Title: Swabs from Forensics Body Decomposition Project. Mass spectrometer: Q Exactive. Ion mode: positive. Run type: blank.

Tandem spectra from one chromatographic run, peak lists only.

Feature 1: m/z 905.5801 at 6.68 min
m/z 905.5803 I 100; m/z 229.0036 I 2; m/z 688.2198 I 1; m/z 247.0137 I 1; m/z 114.8980 I 1; m/z 240.0693 I 1; m/z 765.4758 I 1; m/z 437.6837 I 1; m/z 158.8870 I 1; m/z 257.8791 I 1.

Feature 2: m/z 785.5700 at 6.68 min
m/z 785.5748 I 100; m/z 229.0013 I 21; m/z 230.0056 I 6; m/z 213.0087 I 5; m/z 247.0143 I 3; m/z 197.0135 I 3; m/z 82.0901 I 1.

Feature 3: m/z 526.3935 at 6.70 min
m/z 89.0602 I 100; m/z 133.0860 I 67; m/z 190.9048 I 36; m/z 85.1026 I 31; m/z 177.1146 I 29; m/z 327.2048 I 10; m/z 481.3783 I 9; m/z 130.1605 I 8; m/z 243.2334 I 8; m/z 117.0924 I 8.

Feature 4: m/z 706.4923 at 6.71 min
m/z 495.2652 I 100; m/z 439.2022 I 49; m/z 551.3301 I 49; m/z 607.3904 I 47; m/z 383.1396 I 35; m/z 496.2688 I 35; m/z 663.4526 I 34; m/z 664.4555 I 27; m/z 552.3422 I 22; m/z 608.4059 I 21.

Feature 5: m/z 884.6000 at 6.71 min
m/z 433.2980 I 100; m/z 229.0011 I 61; m/z 434.2996 I 46; m/z 147.1220 I 30; m/z 214.9891 I 28; m/z 435.3055 I 23; m/z 247.0158 I 22; m/z 579.3869 I 20; m/z 254.9656 I 17; m/z 325.0808 I 15.

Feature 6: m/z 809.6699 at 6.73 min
m/z 809.6655 I 100; m/z 229.0043 I 3; m/z 648.5729 I 2; m/z 204.1896 I 2; m/z 247.0153 I 2; m/z 214.9885 I 2; m/z 450.0307 I 2; m/z 214.8451 I 2; m/z 132.0869 I 1; m/z 276.1600 I 1.

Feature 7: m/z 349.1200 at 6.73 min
m/z 89.0602 I 100; m/z 151.0965 I 94; m/z 173.0687 I 61; m/z 133.0861 I 42; m/z 305.2684 I 36; m/z 85.1026 I 27; m/z 179.0934 I 24; m/z 304.2641 I 19; m/z 161.0822 I 9; m/z 130.1604 I 8.

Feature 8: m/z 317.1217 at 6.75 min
m/z 317.1200 I 100; m/z 271.8771 I 12; m/z 253.8626 I 12; m/z 153.9386 I 6; m/z 80.9489 I 5; m/z 135.9277 I 2; m/z 113.0609 I 2; m/z 252.8688 I 2; m/z 270.8803 I 2; m/z 272.8790 I 2.

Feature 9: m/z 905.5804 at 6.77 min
m/z 905.5810 I 100; m/z 792.1470 I 1; m/z 229.0048 I 1; m/z 360.8434 I 1; m/z 410.2072 I 1; m/z 892.8473 I 1; m/z 344.6994 I 1; m/z 219.2627 I 1; m/z 137.1706 I 1.

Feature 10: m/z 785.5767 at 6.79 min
m/z 785.5751 I 100; m/z 229.0053 I 8; m/z 247.0148 I 2; m/z 213.0087 I 2; m/z 177.1687 I 1.

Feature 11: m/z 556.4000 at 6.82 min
m/z 89.0602 I 100; m/z 133.0877 I 56; m/z 85.1026 I 31; m/z 177.1141 I 12; m/z 511.3868 I 8; m/z 130.1602 I 8; m/z 213.9669 I 7; m/z 117.0563 I 7; m/z 229.0052 I 7; m/z 85.9814 I 5.

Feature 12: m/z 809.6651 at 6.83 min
m/z 809.6652 I 100; m/z 229.0041 I 4; m/z 549.9117 I 2; m/z 334.0065 I 1; m/z 341.0706 I 1; m/z 595.5220 I 1; m/z 180.9875 I 1; m/z 159.8109 I 1; m/z 133.1004 I 1.

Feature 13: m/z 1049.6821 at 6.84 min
m/z 1049.6785 I 100; m/z 189.0874 I 5; m/z 995.4314 I 5; m/z 907.8929 I 5.

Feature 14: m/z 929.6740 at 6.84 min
m/z 929.6733 I 100; m/z 388.9924 I 4; m/z 237.8674 I 4; m/z 470.4787 I 3; m/z 436.7069 I 3; m/z 183.1406 I 3.

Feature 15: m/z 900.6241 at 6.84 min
m/z 433.2983 I 100; m/z 229.0013 I 45; m/z 434.3003 I 25; m/z 214.9889 I 18; m/z 579.3854 I 13; m/z 325.0826 I 13; m/z 213.0107 I 12; m/z 409.1799 I 12; m/z 254.9666 I 11; m/z 509.3076 I 11.

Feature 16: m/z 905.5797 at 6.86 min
m/z 905.5804 I 100; m/z 229.0033 I 1; m/z 91.9287 I 1; m/z 560.4966 I 1; m/z 324.0804 I 1; m/z 419.2286 I 1; m/z 473.1623 I 1.

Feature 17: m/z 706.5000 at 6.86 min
m/z 495.2651 I 100; m/z 439.2037 I 53; m/z 607.3910 I 52; m/z 551.3276 I 41; m/z 663.4658 I 26; m/z 496.2779 I 24; m/z 383.1469 I 23; m/z 440.2158 I 20; m/z 664.4695 I 19; m/z 608.4062 I 19.

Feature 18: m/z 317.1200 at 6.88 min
m/z 317.1203 I 100; m/z 80.9484 I 16; m/z 253.8619 I 8; m/z 271.8731 I 7; m/z 82.9461 I 5; m/z 90.9781 I 4; m/z 107.9678 I 2; m/z 135.9279 I 2; m/z 153.9386 I 2; m/z 181.9517 I 1.

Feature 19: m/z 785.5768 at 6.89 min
m/z 785.5743 I 100; m/z 229.0010 I 8; m/z 228.9837 I 2; m/z 124.0884 I 2; m/z 230.0062 I 1; m/z 197.0136 I 1; m/z 107.9680 I 1; m/z 220.2196 I 1; m/z 774.8950 I 1; m/z 587.3502 I 1.

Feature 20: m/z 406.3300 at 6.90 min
m/z 406.3300 I 100; m/z 360.3233 I 77; m/z 130.1592 I 55; m/z 361.3277 I 34; m/z 184.8902 I 7; m/z 361.2868 I 7; m/z 361.2381 I 7; m/z 121.9995 I 5; m/z 89.0608 I 5; m/z 90.9780 I 5.

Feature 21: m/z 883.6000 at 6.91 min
m/z 433.2982 I 100; m/z 229.0013 I 70; m/z 434.3003 I 41; m/z 254.9668 I 33; m/z 325.0796 I 20; m/z 247.0153 I 20; m/z 213.0095 I 20; m/z 214.9881 I 20; m/z 255.0012 I 18; m/z 147.1208 I 14.

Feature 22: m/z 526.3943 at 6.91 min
m/z 89.0601 I 100; m/z 133.0859 I 66; m/z 190.9049 I 31; m/z 85.1026 I 25; m/z 130.1607 I 22; m/z 481.3811 I 22; m/z 177.1131 I 16; m/z 327.2053 I 11; m/z 200.2402 I 8; m/z 243.2339 I 8.

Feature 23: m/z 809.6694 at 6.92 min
m/z 809.6653 I 100; m/z 269.8905 I 1; m/z 647.9118 I 1; m/z 525.0356 I 1; m/z 264.7475 I 1; m/z 84.9716 I 1.

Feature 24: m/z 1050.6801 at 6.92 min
m/z 1050.6770 I 100; m/z 297.9059 I 7; m/z 567.9558 I 7; m/z 625.5753 I 6; m/z 78.0115 I 5; m/z 83.9089 I 5.

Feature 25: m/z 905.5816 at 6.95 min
m/z 905.5810 I 100; m/z 601.4977 I 1; m/z 200.2388 I 1; m/z 729.6954 I 1; m/z 182.8779 I 1; m/z 450.2318 I 1; m/z 636.0329 I 1; m/z 91.0582 I 1.

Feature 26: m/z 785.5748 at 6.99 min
m/z 785.5740 I 100; m/z 229.0015 I 10; m/z 200.2403 I 5; m/z 247.0150 I 3; m/z 213.0069 I 2; m/z 389.3564 I 1; m/z 432.3523 I 1; m/z 478.8688 I 1; m/z 220.1000 I 1; m/z 571.6193 I 1.

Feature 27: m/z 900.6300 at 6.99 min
m/z 433.2976 I 100; m/z 229.0052 I 44; m/z 434.2987 I 24; m/z 147.1220 I 16; m/z 281.1103 I 16; m/z 214.9890 I 16; m/z 325.0820 I 14; m/z 579.3873 I 13; m/z 254.9653 I 13; m/z 580.3862 I 11.

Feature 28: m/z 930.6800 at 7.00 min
m/z 930.6772 I 100; m/z 270.3196 I 33; m/z 270.2932 I 7; m/z 179.0857 I 5; m/z 179.9836 I 4.

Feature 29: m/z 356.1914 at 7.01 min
m/z 283.1747 I 100; m/z 89.0602 I 90; m/z 133.0876 I 53; m/z 311.1739 I 21; m/z 177.1142 I 19; m/z 284.1819 I 9; m/z 80.9490 I 8; m/z 312.2927 I 7; m/z 138.0566 I 7; m/z 205.1098 I 6.

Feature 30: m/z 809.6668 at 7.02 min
m/z 809.6650 I 100; m/z 229.0046 I 2; m/z 197.1500 I 1; m/z 168.7949 I 1; m/z 218.1023 I 1; m/z 124.8766 I 1.

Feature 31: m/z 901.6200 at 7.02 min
m/z 433.2982 I 100; m/z 229.0012 I 69; m/z 434.3004 I 58; m/z 214.9887 I 33; m/z 435.3038 I 29; m/z 147.1215 I 26; m/z 281.1088 I 22; m/z 247.0154 I 12; m/z 254.9658 I 12; m/z 91.9231 I 11.

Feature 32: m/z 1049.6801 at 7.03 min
m/z 1049.6792 I 100; m/z 632.4602 I 9; m/z 369.7643 I 9; m/z 325.9655 I 8; m/z 355.7381 I 8; m/z 90.1130 I 7.

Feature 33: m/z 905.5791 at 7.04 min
m/z 905.5807 I 100; m/z 860.7889 I 1; m/z 315.0650 I 1; m/z 116.9851 I 1; m/z 79.0326 I 1; m/z 478.4581 I 1; m/z 355.0734 I 1; m/z 648.7138 I 1; m/z 422.0731 I 1; m/z 411.3604 I 1.

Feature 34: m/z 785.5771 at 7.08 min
m/z 785.5742 I 100; m/z 229.0051 I 11; m/z 213.0092 I 2; m/z 769.6758 I 2; m/z 444.9974 I 2; m/z 527.9242 I 2; m/z 145.9229 I 2; m/z 247.0156 I 2; m/z 626.3152 I 2; m/z 76.9635 I 1.

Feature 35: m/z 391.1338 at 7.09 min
m/z 345.1318 I 100; m/z 149.0233 I 57; m/z 346.1353 I 26; m/z 391.1373 I 18; m/z 363.1420 I 18; m/z 331.1162 I 14; m/z 347.1175 I 9; m/z 200.2401 I 9; m/z 167.0363 I 6; m/z 345.0916 I 5.

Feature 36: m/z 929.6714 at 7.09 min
m/z 929.6724 I 100; m/z 358.7938 I 5; m/z 632.4423 I 5; m/z 89.9813 I 5; m/z 106.0401 I 5.

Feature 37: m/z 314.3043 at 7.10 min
m/z 314.3051 I 100; m/z 268.2994 I 36; m/z 269.8764 I 15; m/z 251.8654 I 12; m/z 269.3029 I 8; m/z 138.0569 I 6; m/z 151.9429 I 5; m/z 149.0615 I 4; m/z 184.2074 I 3; m/z 133.9312 I 2.

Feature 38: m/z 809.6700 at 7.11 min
m/z 809.6657 I 100; m/z 229.0052 I 1; m/z 770.1002 I 1; m/z 200.2392 I 1.

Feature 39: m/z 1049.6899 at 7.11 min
m/z 1049.6831 I 100; m/z 213.9415 I 9; m/z 519.1653 I 9; m/z 335.8073 I 9; m/z 338.6794 I 7; m/z 111.0344 I 7; m/z 127.0582 I 7; m/z 119.0339 I 7.

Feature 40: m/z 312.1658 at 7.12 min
m/z 239.1488 I 100; m/z 107.9671 I 69; m/z 89.0602 I 66; m/z 133.0859 I 58; m/z 268.3002 I 51; m/z 90.9772 I 37; m/z 158.9661 I 17; m/z 267.1485 I 17; m/z 138.0567 I 15; m/z 240.1543 I 6.

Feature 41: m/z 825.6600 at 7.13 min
m/z 825.6556 I 100; m/z 90.9776 I 7; m/z 483.0402 I 5; m/z 118.0581 I 5; m/z 350.9763 I 4; m/z 159.0892 I 4; m/z 87.9179 I 4.

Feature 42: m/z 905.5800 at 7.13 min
m/z 905.5808 I 100; m/z 492.8098 I 1; m/z 118.0561 I 1; m/z 295.1560 I 1.

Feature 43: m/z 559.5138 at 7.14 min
m/z 559.5173 I 100; m/z 90.9779 I 3; m/z 255.0615 I 2; m/z 129.0465 I 2; m/z 279.0330 I 2; m/z 131.0405 I 2; m/z 182.0854 I 2; m/z 79.0839 I 2.

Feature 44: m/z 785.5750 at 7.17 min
m/z 785.5744 I 100; m/z 229.0015 I 11; m/z 231.0012 I 3; m/z 230.0026 I 2; m/z 213.0097 I 2; m/z 247.0163 I 2; m/z 354.9660 I 2; m/z 292.2781 I 2; m/z 123.0486 I 2; m/z 79.0558 I 1.

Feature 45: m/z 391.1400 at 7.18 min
m/z 345.1318 I 100; m/z 149.0233 I 63; m/z 346.1344 I 25; m/z 391.1370 I 17; m/z 363.1430 I 17; m/z 331.1162 I 16; m/z 200.2374 I 10; m/z 347.1161 I 9; m/z 150.0285 I 6; m/z 167.0359 I 6.

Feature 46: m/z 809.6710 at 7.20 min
m/z 809.6652 I 100; m/z 229.0041 I 2; m/z 530.6207 I 1; m/z 90.9775 I 1; m/z 623.1129 I 1; m/z 449.1672 I 1; m/z 606.2031 I 1; m/z 553.7679 I 1; m/z 179.0947 I 1.

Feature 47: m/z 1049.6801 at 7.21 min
m/z 1049.6760 I 100; m/z 1043.2043 I 7; m/z 388.8047 I 7; m/z 235.8058 I 7; m/z 80.9527 I 6.

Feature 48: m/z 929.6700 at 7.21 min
m/z 929.6729 I 100; m/z 833.9603 I 5; m/z 466.7215 I 4; m/z 188.9308 I 3.

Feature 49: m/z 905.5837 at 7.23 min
m/z 905.5803 I 100; m/z 226.9537 I 2; m/z 433.2969 I 1; m/z 475.8814 I 1; m/z 594.3281 I 1.

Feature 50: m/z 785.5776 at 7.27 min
m/z 785.5742 I 100; m/z 229.0011 I 11; m/z 247.0145 I 4; m/z 90.9782 I 2; m/z 351.2144 I 1; m/z 200.2403 I 1; m/z 241.9677 I 1; m/z 111.9507 I 1; m/z 473.7422 I 1; m/z 229.1726 I 1.

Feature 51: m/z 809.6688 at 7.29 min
m/z 809.6645 I 100; m/z 229.0043 I 6; m/z 90.9778 I 3; m/z 769.6937 I 2; m/z 506.7002 I 2; m/z 158.9659 I 2; m/z 301.2133 I 2; m/z 90.0136 I 2.

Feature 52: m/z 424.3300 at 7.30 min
m/z 89.0603 I 100; m/z 133.0860 I 60; m/z 379.3062 I 34; m/z 239.1524 I 30; m/z 85.1024 I 26; m/z 90.9776 I 15; m/z 365.2008 I 9; m/z 177.1137 I 8; m/z 288.1575 I 7; m/z 380.3149 I 6.

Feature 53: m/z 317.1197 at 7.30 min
m/z 317.1204 I 100; m/z 80.9484 I 22; m/z 82.9455 I 9; m/z 90.9771 I 7; m/z 271.8749 I 2; m/z 181.9519 I 1; m/z 253.8647 I 1; m/z 148.9361 I 1; m/z 107.9682 I 1; m/z 153.9379 I 1.

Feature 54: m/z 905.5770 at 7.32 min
m/z 905.5810 I 100; m/z 226.9551 I 5; m/z 200.2390 I 3; m/z 90.9777 I 2; m/z 142.0966 I 1; m/z 550.6188 I 1; m/z 105.1267 I 1; m/z 232.8395 I 1; m/z 133.0041 I 1; m/z 302.8245 I 1.

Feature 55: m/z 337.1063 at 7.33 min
m/z 337.1042 I 100; m/z 184.8885 I 23; m/z 293.1401 I 13; m/z 89.0608 I 10; m/z 291.1600 I 7; m/z 135.0044 I 6; m/z 151.0978 I 6; m/z 95.0871 I 6; m/z 203.0670 I 6; m/z 97.1024 I 4.

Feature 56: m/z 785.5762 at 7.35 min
m/z 785.5734 I 100; m/z 229.0054 I 9; m/z 90.9775 I 4; m/z 247.0151 I 3; m/z 226.9553 I 3; m/z 213.0095 I 3; m/z 124.0882 I 2; m/z 230.0035 I 2; m/z 200.2402 I 2; m/z 439.0230 I 2.

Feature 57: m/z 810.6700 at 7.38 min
m/z 810.6675 I 100; m/z 229.0045 I 8; m/z 601.4901 I 3; m/z 721.9550 I 3; m/z 368.2189 I 3; m/z 158.9655 I 3; m/z 249.0686 I 2; m/z 75.1052 I 2.

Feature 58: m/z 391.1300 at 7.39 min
m/z 345.1317 I 100; m/z 149.0232 I 42; m/z 346.1352 I 22; m/z 363.1427 I 17; m/z 200.2375 I 17; m/z 331.1167 I 12; m/z 255.0581 I 6; m/z 345.0917 I 6; m/z 347.1174 I 5; m/z 364.1523 I 4.

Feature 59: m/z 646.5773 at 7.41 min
m/z 200.2402 I 100; m/z 201.2435 I 13; m/z 107.9681 I 11; m/z 130.1600 I 8; m/z 205.0479 I 8; m/z 109.1024 I 7.

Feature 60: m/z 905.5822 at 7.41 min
m/z 905.5803 I 100; m/z 226.9551 I 7; m/z 200.2395 I 5; m/z 90.9780 I 2; m/z 416.3225 I 2; m/z 201.2411 I 2; m/z 405.7901 I 2; m/z 340.2208 I 2; m/z 534.2991 I 2; m/z 632.3824 I 1.

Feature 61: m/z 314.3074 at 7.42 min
m/z 314.3050 I 100; m/z 268.2995 I 38; m/z 269.3030 I 8; m/z 184.2059 I 4; m/z 138.0567 I 3; m/z 269.8811 I 3; m/z 198.2251 I 2; m/z 83.0866 I 2; m/z 149.0614 I 2; m/z 251.8677 I 2.

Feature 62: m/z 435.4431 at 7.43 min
m/z 200.2371 I 100; m/z 98.9845 I 18; m/z 201.2437 I 15; m/z 270.3200 I 7.

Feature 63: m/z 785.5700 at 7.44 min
m/z 785.5751 I 100; m/z 229.0011 I 12; m/z 778.9983 I 2; m/z 247.0155 I 2; m/z 226.9538 I 2; m/z 158.9650 I 2; m/z 230.0051 I 2; m/z 449.2996 I 2; m/z 273.0864 I 2; m/z 292.3634 I 2.

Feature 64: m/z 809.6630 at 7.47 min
m/z 809.6652 I 100; m/z 226.9537 I 3; m/z 183.1637 I 2; m/z 375.0089 I 2; m/z 392.7743 I 2; m/z 109.9521 I 2.

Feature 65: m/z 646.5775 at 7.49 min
m/z 200.2403 I 100; m/z 90.9778 I 13; m/z 107.9683 I 11; m/z 201.2429 I 8; m/z 91.9229 I 7; m/z 226.9547 I 6.

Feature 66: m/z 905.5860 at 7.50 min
m/z 905.5811 I 100; m/z 226.9552 I 7; m/z 90.9778 I 3; m/z 329.2476 I 3; m/z 158.9660 I 2; m/z 200.2380 I 2; m/z 389.7530 I 2; m/z 534.5993 I 1; m/z 260.2311 I 1.

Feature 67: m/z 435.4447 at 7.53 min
m/z 200.2371 I 100; m/z 201.2406 I 14; m/z 98.9845 I 13; m/z 270.3151 I 8.

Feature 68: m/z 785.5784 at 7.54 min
m/z 785.5744 I 100; m/z 229.0044 I 10; m/z 90.9781 I 3; m/z 213.0089 I 3; m/z 226.9553 I 3; m/z 230.0040 I 2; m/z 533.1693 I 2; m/z 658.9355 I 2; m/z 124.0883 I 2; m/z 573.2911 I 2.

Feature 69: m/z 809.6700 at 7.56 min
m/z 809.6650 I 100; m/z 769.6845 I 3; m/z 229.0034 I 3; m/z 158.9658 I 2; m/z 729.6967 I 2; m/z 293.8587 I 2; m/z 263.9099 I 2; m/z 691.6349 I 2; m/z 90.9777 I 2; m/z 216.7923 I 2.

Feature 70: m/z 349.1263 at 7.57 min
m/z 349.1266 I 100; m/z 173.0686 I 12; m/z 89.0602 I 7; m/z 151.0968 I 5; m/z 213.0137 I 3; m/z 85.1026 I 1; m/z 304.2639 I 1; m/z 240.1283 I 1; m/z 305.2732 I 1; m/z 202.0556 I 1.

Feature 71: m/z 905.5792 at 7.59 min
m/z 905.5807 I 100; m/z 226.9553 I 8; m/z 158.9658 I 6; m/z 200.2400 I 5; m/z 90.9780 I 3; m/z 465.2212 I 2; m/z 181.0814 I 2; m/z 210.1858 I 1; m/z 110.9632 I 1; m/z 85.0886 I 1.

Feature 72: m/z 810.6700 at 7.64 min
m/z 810.6676 I 100; m/z 229.0034 I 7; m/z 270.3170 I 6; m/z 384.7711 I 4; m/z 701.0616 I 4; m/z 600.1673 I 3.

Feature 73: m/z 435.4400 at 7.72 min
m/z 200.2371 I 100; m/z 201.2404 I 14; m/z 270.3152 I 11.

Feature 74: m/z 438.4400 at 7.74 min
m/z 200.2372 I 100; m/z 201.2406 I 37; m/z 270.3152 I 13; m/z 271.3187 I 7; m/z 202.2440 I 6.

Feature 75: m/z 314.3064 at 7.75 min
m/z 314.3050 I 100; m/z 268.2995 I 36; m/z 268.9124 I 9; m/z 269.3029 I 8; m/z 139.0866 I 8; m/z 308.8989 I 8; m/z 236.8783 I 7; m/z 292.9126 I 7; m/z 218.8680 I 7; m/z 269.8970 I 7.

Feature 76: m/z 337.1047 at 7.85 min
m/z 337.1040 I 100; m/z 296.1501 I 92; m/z 149.0709 I 53; m/z 290.8770 I 31; m/z 272.8720 I 25; m/z 213.1169 I 23; m/z 274.8641 I 22; m/z 292.8748 I 22; m/z 315.8861 I 15; m/z 314.8606 I 14.

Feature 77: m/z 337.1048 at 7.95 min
m/z 337.1041 I 100; m/z 315.8855 I 15; m/z 296.1514 I 9; m/z 149.0720 I 4; m/z 290.8796 I 4; m/z 314.8227 I 3; m/z 315.8535 I 2; m/z 314.8819 I 2; m/z 308.8100 I 2; m/z 213.1160 I 2.

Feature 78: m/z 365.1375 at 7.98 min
m/z 365.1359 I 100; m/z 90.9772 I 72; m/z 343.8862 I 21; m/z 84.9608 I 12; m/z 220.9373 I 12; m/z 338.8476 I 10; m/z 338.8083 I 8; m/z 315.8885 I 7; m/z 248.9035 I 7; m/z 285.8811 I 6.

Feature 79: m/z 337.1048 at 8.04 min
m/z 337.1042 I 100; m/z 315.8859 I 11; m/z 315.8556 I 2; m/z 314.8575 I 2; m/z 314.8244 I 2; m/z 84.9607 I 2; m/z 297.8792 I 1; m/z 296.1551 I 1; m/z 332.8257 I 1; m/z 254.0141 I 1.

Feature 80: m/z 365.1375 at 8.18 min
m/z 365.1354 I 100; m/z 90.9772 I 48; m/z 220.9370 I 7; m/z 338.8080 I 7; m/z 347.8282 I 6; m/z 187.0721 I 5; m/z 271.9267 I 5; m/z 280.2884 I 5.

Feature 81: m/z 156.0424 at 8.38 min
m/z 125.0026 I 100; m/z 156.0420 I 69; m/z 106.9922 I 45; m/z 113.9639 I 36; m/z 97.0080 I 32; m/z 111.9686 I 30; m/z 131.9742 I 17; m/z 126.9555 I 13; m/z 129.9790 I 13; m/z 115.9641 I 12.

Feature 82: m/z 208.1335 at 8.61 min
m/z 203.9384 I 100; m/z 149.0597 I 89; m/z 184.9692 I 81; m/z 208.1364 I 79; m/z 186.9680 I 36; m/z 185.9281 I 24; m/z 192.1046 I 19; m/z 84.9603 I 17; m/z 150.0663 I 17; m/z 174.9876 I 16.

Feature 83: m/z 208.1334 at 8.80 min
m/z 184.9692 I 100; m/z 203.9382 I 97; m/z 149.0598 I 75; m/z 208.1363 I 73; m/z 185.9277 I 38; m/z 186.9649 I 35; m/z 174.9875 I 19; m/z 192.1048 I 18; m/z 84.9603 I 18; m/z 204.9426 I 14.

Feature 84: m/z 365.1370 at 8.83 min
m/z 365.1364 I 100; m/z 90.9779 I 13; m/z 243.1007 I 7; m/z 140.0699 I 6; m/z 133.1293 I 6; m/z 143.8673 I 6.

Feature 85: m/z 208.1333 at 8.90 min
m/z 184.9692 I 100; m/z 203.9384 I 82; m/z 149.0598 I 71; m/z 208.1364 I 58; m/z 186.9648 I 33; m/z 84.9603 I 22; m/z 174.9874 I 22; m/z 185.9275 I 20; m/z 192.1049 I 20; m/z 151.0410 I 12.

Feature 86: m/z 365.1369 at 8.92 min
m/z 365.1363 I 100; m/z 90.9782 I 31; m/z 140.0696 I 11; m/z 206.9311 I 7; m/z 269.8062 I 7; m/z 363.0702 I 7.

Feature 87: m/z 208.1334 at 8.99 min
m/z 184.9692 I 100; m/z 203.9383 I 87; m/z 149.0599 I 59; m/z 208.1364 I 54; m/z 186.9680 I 41; m/z 84.9603 I 31; m/z 185.9279 I 30; m/z 192.1019 I 22; m/z 174.9876 I 16; m/z 150.0665 I 12.
